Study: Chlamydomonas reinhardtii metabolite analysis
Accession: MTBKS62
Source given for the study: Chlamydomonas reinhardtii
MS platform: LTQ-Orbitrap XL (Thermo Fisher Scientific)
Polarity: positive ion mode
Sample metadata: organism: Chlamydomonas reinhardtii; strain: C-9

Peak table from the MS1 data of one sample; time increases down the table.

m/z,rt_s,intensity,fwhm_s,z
411.7039,647,4.5e4,25,-
1232.8228,647,4.4e4,76,-
294.2638,647,4.2e4,200,-
154.0263,647,3.9e4,26,-
903.4299,647,3.3e4,22,2
1226.8201,647,3.2e4,26,-
252.2168,647,3.2e4,60,-
795.3103,647,3.1e4,16,-
469.3535,647,3.0e4,40,-
1134.7446,647,2.9e4,21,-
1600.4859,650,1.6e5,19,1
267.1339,650,1.5e5,17,-
1600.1503,650,1.2e5,14,1
1599.8174,650,1.1e5,19,1
359.2287,650,1.1e5,19,-
472.3128,650,9.5e4,19,-
1597.8326,650,7.1e4,27,3
373.0658,650,4.0e4,12,-
330.2023,650,3.1e4,17,-
430.6396,650,3.0e4,11,-
1194.3697,653,8.8e4,14,-
436.6313,653,5.9e4,27,2
1600.0771,653,4.4e4,31,-
171.1127,653,3.7e4,23,-
318.2022,656,1.5e5,19,-
586.6349,656,1.3e5,61,-
295.1287,656,1.3e5,16,-
274.1760,656,1.3e5,45,-
243.1339,656,1.1e5,18,-
162.0583,656,8.8e4,16,-
1686.5193,656,6.8e4,17,3
874.9462,656,6.6e4,123,-
352.1126,656,6.5e4,208,-
345.2131,656,6.4e4,19,-
810.3822,656,6.3e4,20,-
245.1495,656,5.1e4,13,-
1694.8501,656,4.0e4,23,-
962.9518,656,3.8e4,25,3
963.4535,656,3.2e4,28,2
235.1707,656,2.9e4,30,-
1781.2177,658,1.2e5,10,1
168.0655,658,1.1e5,20,-
1319.4033,658,8.8e4,12,1
245.1607,658,8.0e4,18,-
534.9356,658,7.7e4,20,-
1875.9162,658,7.0e4,15,-
753.2201,658,5.8e4,15,-
1876.5857,658,5.8e4,15,-
470.1281,658,5.2e4,18,-
202.5531,658,4.8e4,15,-
871.2419,658,4.4e4,31,-
284.0357,658,4.4e4,12,-
1518.6461,658,4.3e4,10,-
284.1593,658,4.1e4,10,-
744.4248,658,3.9e4,21,-
228.1706,658,3.8e4,17,-
659.1302,658,3.6e4,20,-
540.1689,658,3.5e4,34,-
306.1449,658,3.3e4,23,-
1384.7881,661,1.4e5,15,1
1699.5583,661,1.3e5,12,1
1036.3118,661,1.2e5,15,1
1781.8875,661,1.1e5,15,1
1781.5521,661,1.1e5,15,1
1416.9659,661,9.4e4,10,-
962.2746,661,9.4e4,15,1
1155.3568,661,8.0e4,17,1
1559.0153,661,6.1e4,10,-
810.4398,661,6.0e4,131,-
227.1390,661,5.8e4,23,-
346.1971,661,5.6e4,20,-
1376.5993,661,5.3e4,12,2
1141.3679,661,4.3e4,12,1
647.9594,661,3.5e4,15,-
153.0537,663,1.6e5,15,-
284.1163,663,1.6e5,12,-
284.0798,663,1.5e5,12,-
1274.9199,663,9.8e4,10,-
284.1293,663,9.4e4,10,-
284.1331,663,8.9e4,12,-
284.0750,663,8.3e4,17,-
1235.0525,663,8.2e4,15,2
284.0648,663,7.6e4,12,-
1236.5568,663,3.6e4,12,-
384.0235,663,3.0e4,15,-
589.1724,666,1.4e5,20,1
151.0554,666,1.1e5,14,-
574.2290,666,1.0e5,17,-
150.0698,666,7.0e4,9,-
291.1314,666,6.7e4,14,-
150.0505,666,6.7e4,9,-
150.0657,666,6.2e4,9,-
291.1450,666,6.0e4,17,-
1642.1746,666,5.7e4,12,3
291.1289,666,5.0e4,17,-
902.2709,666,4.5e4,12,-
237.0869,666,4.4e4,12,-
272.1604,666,3.2e4,17,-
421.6622,668,1.5e5,34,2
403.6517,668,1.2e5,37,-
202.1801,668,1.2e5,17,-
219.1339,668,6.0e4,15,-
378.0437,668,5.7e4,82,-
292.1340,668,5.1e4,12,-
334.1396,668,4.4e4,15,-
235.1683,668,3.6e4,78,-
1065.6352,668,3.4e4,24,-
1250.7473,671,1.3e5,14,1
150.0521,671,1.1e5,17,-
281.1131,671,7.2e4,18,-
498.2306,671,6.3e4,14,-
810.3873,671,4.7e4,31,2
150.0423,671,3.3e4,9,-
617.4200,671,3.3e4,21,-
411.2032,673,5.9e4,32,-
894.4295,673,4.2e4,12,2
344.1814,673,4.1e4,18,-
170.0811,675,1.1e5,21,-
404.1535,675,5.4e4,40,-
846.9363,675,3.3e4,109,-
1226.3174,675,2.9e4,126,1
413.6648,678,1.2e5,27,2
553.9299,678,9.9e4,30,-
551.8531,678,8.2e4,21,-
204.0866,678,4.6e4,16,-
393.2130,678,3.3e4,16,-
405.1614,681,1.1e5,69,-
1231.8206,681,4.1e4,75,-
474.6576,681,3.9e4,21,-
1171.0467,681,3.1e4,17,2
415.9493,681,3.1e4,97,-
673.3340,681,2.9e4,15,-
1146.7539,684,1.7e5,38,1
235.1748,684,7.6e4,100,-
312.1916,684,5.6e4,19,-
1121.7328,684,3.3e4,76,-
1226.8194,684,3.3e4,22,2
320.1240,684,3.0e4,11,-
632.3613,687,1.2e5,20,1
1132.7384,687,1.0e5,33,1
236.1777,687,6.4e4,182,-
848.4878,687,6.4e4,33,1
235.1917,687,4.1e4,53,-
376.0273,687,3.8e4,40,-
829.3881,687,3.0e4,40,2
246.1448,690,1.4e5,14,-
268.1267,690,5.3e4,17,-
216.0437,690,3.3e4,24,-
818.2601,690,3.2e4,22,-
361.2081,690,3.2e4,31,-
383.1901,690,3.1e4,22,-
279.1339,692,1.6e5,16,1
1253.5310,692,1.4e5,16,1
167.0128,692,1.4e5,101,-
221.0921,692,1.1e5,16,-
235.1859,692,7.3e4,94,-
1035.5359,692,6.0e4,22,1
151.0352,692,6.0e4,116,-
840.3491,692,5.8e4,16,1
579.2699,692,5.5e4,36,1
159.1128,692,4.3e4,19,-
806.2969,692,3.8e4,28,-
309.0037,692,3.6e4,174,-
163.0900,692,3.3e4,11,-
339.1637,692,3.2e4,14,-
641.2703,692,3.0e4,42,-
1631.5175,692,3.0e4,25,3
267.1339,692,2.9e4,14,-
1709.9693,696,1.9e5,17,1
1299.6470,696,1.8e5,24,1
200.0488,696,1.6e5,22,-
825.3109,696,1.5e5,34,-
650.3268,696,1.5e5,28,2
218.0594,696,1.5e5,14,-
1080.8857,696,1.0e5,27,-
612.2895,696,9.7e4,28,-
286.1760,696,9.0e4,45,-
852.3023,696,8.6e4,27,1
213.1234,696,7.6e4,14,-
625.2755,696,6.9e4,40,1
609.2587,696,5.9e4,45,1
453.2345,696,5.8e4,11,-
609.2997,696,5.5e4,31,1
810.8775,696,4.8e4,110,2
818.9136,696,4.8e4,55,-
652.3413,696,4.6e4,33,1
609.3064,696,4.5e4,28,1
1217.5545,696,4.4e4,19,1
366.2850,696,4.3e4,11,-
446.2608,696,4.2e4,22,-
571.3282,696,3.9e4,50,-
376.0507,696,3.5e4,64,-
1123.6187,696,3.1e4,33,-
468.2428,696,3.0e4,14,-
165.0540,698,1.2e5,8,-
300.0938,698,6.1e4,11,-
304.1866,698,5.0e4,31,-
717.3457,698,4.5e4,26,-
307.9891,698,3.5e4,53,-
161.0921,701,6.3e4,14,-
609.2634,701,5.5e4,36,1
382.1971,701,3.1e4,18,-
282.1423,704,8.2e4,11,-
366.1659,704,5.5e4,15,-
320.1637,704,5.2e4,11,-
540.1689,704,5.0e4,19,2
357.2132,704,4.7e4,33,-
235.1689,704,3.9e4,85,-
826.3139,704,3.2e4,37,-
810.4527,706,6.7e4,111,2
1115.0529,706,3.6e4,74,-
1653.1851,706,3.6e4,18,-
1282.7703,709,1.8e5,15,1
183.0781,709,1.8e5,8,1
810.3760,709,5.6e4,132,-
1653.5174,709,3.4e4,12,-
182.0719,711,1.8e5,12,-
183.0785,711,1.8e5,15,1
421.1563,711,1.3e5,35,2
152.0637,711,7.7e4,17,-
165.0570,711,3.8e4,15,-
1081.5538,711,2.9e4,87,-
554.2637,711,2.9e4,90,-
182.0682,713,1.1e5,17,-
840.3024,713,9.9e4,32,1
152.0461,713,8.6e4,12,-
182.0949,713,7.9e4,12,-
657.2115,713,7.8e4,12,-
190.0124,713,5.4e4,15,-
182.0973,713,5.2e4,15,-
359.2287,713,4.5e4,23,-
544.2976,713,4.0e4,20,-
454.1553,716,1.9e5,12,1
398.1240,716,1.7e5,12,1
325.0879,716,1.5e5,20,-
961.4645,716,1.4e5,12,2
1252.7455,716,1.1e5,12,1
183.0873,716,1.1e5,17,-
304.1031,716,9.0e4,12,-
241.2035,716,7.1e4,23,-
603.9456,716,6.8e4,7,-
786.2791,716,6.7e4,10,-
811.3910,716,4.9e4,12,-
153.0407,716,4.8e4,15,-
501.1663,716,3.9e4,10,-
896.9310,716,3.5e4,15,2
529.0845,716,3.0e4,15,-
810.3427,716,2.9e4,31,2
332.1815,718,1.5e5,20,1
586.9692,718,1.0e5,102,-
812.9197,718,9.8e4,226,-
292.1291,718,8.2e4,20,-
333.1555,718,5.2e4,17,-
152.0475,718,5.1e4,12,-
152.0703,718,4.9e4,12,-
152.0438,718,4.8e4,12,-
426.6545,718,3.9e4,61,-
152.0397,718,3.7e4,10,-
515.3187,721,5.6e4,16,-
845.9334,721,5.2e4,49,-
535.2701,721,4.2e4,20,-
252.2169,721,2.9e4,94,-
293.2335,726,6.6e4,36,-
331.1974,726,4.5e4,34,-
1051.5308,726,4.4e4,18,1
251.1059,729,7.1e4,18,-
272.1604,729,6.4e4,21,-
745.3985,729,4.0e4,18,-
476.2714,732,1.3e5,21,1
1080.5521,732,7.3e4,82,-
279.1009,732,5.8e4,18,-
157.0971,732,4.1e4,16,-
348.1263,732,3.9e4,15,-
411.2034,735,6.1e4,23,2
229.1183,735,5.3e4,16,-
1198.8702,735,3.4e4,25,-
195.0876,738,1.9e5,234,-
403.2550,738,1.2e5,19,-
1146.7540,738,9.9e4,39,1
319.1399,738,9.5e4,19,-
1132.7383,738,5.0e4,77,-
231.1703,738,3.4e4,19,-
318.1658,742,7.2e4,19,-
378.0429,742,5.8e4,99,-
206.1023,742,5.3e4,16,-
343.1975,742,3.3e4,56,-
215.0315,745,1.8e5,40,-
551.3514,745,1.1e5,127,-
517.2325,745,1.0e5,19,-
235.1754,745,1.0e5,106,-
290.1709,745,8.9e4,51,-
265.0852,745,7.0e4,19,-
1163.5374,745,5.2e4,26,2
430.6497,745,3.2e4,10,-
387.2236,748,3.4e4,23,-
232.1292,748,3.4e4,16,-
307.0325,748,2.9e4,26,-
233.1132,751,1.7e5,19,-
258.1811,751,1.0e5,19,-
844.2612,751,8.5e4,26,1
420.1476,751,6.3e4,16,-
375.2237,751,4.9e4,23,-
1253.5313,751,4.7e4,29,1
311.1237,751,4.7e4,13,-
220.5574,751,4.6e4,29,-
609.2557,751,4.2e4,41,-
558.5851,751,3.3e4,57,-
398.1655,751,3.0e4,19,-
1216.7598,754,1.4e5,16,1
231.1339,754,1.0e5,13,-
922.4518,754,6.3e4,19,1
844.4575,758,3.0e4,35,-
216.0979,761,4.9e4,19,-
258.1084,761,4.7e4,16,-
836.2709,761,4.0e4,41,1
265.0230,761,3.8e4,56,-
212.5686,761,3.2e4,16,-
192.0554,764,9.1e4,19,-
235.1855,764,8.5e4,38,1
249.0325,764,7.3e4,19,-
290.0754,764,7.0e4,22,-
810.3791,764,6.3e4,94,2
376.0480,764,4.2e4,44,-
282.0869,764,4.2e4,22,-
1123.6273,764,4.2e4,72,1
376.0279,764,4.0e4,63,-
308.0910,764,3.8e4,29,-
241.0437,764,3.7e4,22,-
1186.5626,764,3.6e4,22,1
279.0474,764,3.1e4,38,-
336.1222,767,8.9e4,16,-
317.1818,767,5.7e4,32,-
818.4123,767,5.4e4,96,-
378.0449,767,5.1e4,144,-
810.9534,767,4.8e4,82,2
163.0601,767,3.9e4,25,-
1123.7386,767,3.1e4,119,-
187.5003,767,2.9e4,44,-
235.1914,767,2.9e4,63,-
1384.8059,771,8.7e4,32,2
175.1441,771,7.8e4,16,-
194.1175,771,5.6e4,86,-
179.5141,771,5.1e4,38,-
189.1234,771,4.4e4,16,-
383.1156,771,3.7e4,19,-
983.4401,771,3.0e4,16,2
368.0366,774,1.1e5,16,-
160.0968,774,5.7e4,16,-
435.1669,774,3.8e4,66,-
260.1604,777,1.9e5,19,1
311.1237,777,9.0e4,16,-
838.2867,777,7.3e4,49,-
475.6471,777,4.7e4,22,2
1182.6734,777,3.4e4,29,-
533.1613,777,3.0e4,30,-
304.1502,777,3.0e4,22,-
310.1397,777,2.9e4,22,-
659.3179,780,5.1e4,19,-
908.3920,780,4.1e4,31,2
924.5424,780,3.1e4,22,-
859.4034,783,1.6e5,134,-
266.0399,783,8.9e4,33,-
314.1821,783,4.1e4,19,-
177.9576,783,3.2e4,28,-
1204.6550,783,3.2e4,21,-
231.0975,786,9.6e4,15,-
278.1168,786,8.5e4,26,-
729.2395,786,3.6e4,46,-
291.9068,786,3.6e4,34,-
276.1553,789,8.4e4,38,-
216.1706,789,5.0e4,18,-
361.2349,789,3.1e4,15,-
237.0903,792,1.4e5,14,-
843.4538,792,1.2e5,17,1
248.0318,792,7.5e4,29,-
535.2702,792,4.7e4,37,-
320.1816,792,3.6e4,34,-
272.1241,795,1.3e5,15,-
368.1273,795,7.4e4,379,-
870.8959,795,6.6e4,95,-
353.0843,795,5.8e4,23,-
263.1059,795,5.0e4,8,-
1114.5516,795,4.4e4,23,2
1113.2107,795,4.2e4,31,-
162.1126,795,3.1e4,11,-
215.1253,795,2.9e4,55,-
255.1074,798,1.8e5,20,-
164.0716,798,1.8e5,17,-
257.1624,798,1.8e5,20,-
164.1095,798,1.6e5,12,-
217.1295,798,1.0e5,15,-
164.3347,798,6.1e4,12,-
810.3794,798,6.1e4,57,2
397.0481,798,5.9e4,20,-
198.7583,798,5.7e4,20,-
859.9049,800,1.9e5,65,1
407.1424,800,1.5e5,15,-
425.1531,800,1.4e5,17,-
264.0165,800,9.6e4,14,-
337.1480,800,9.0e4,15,-
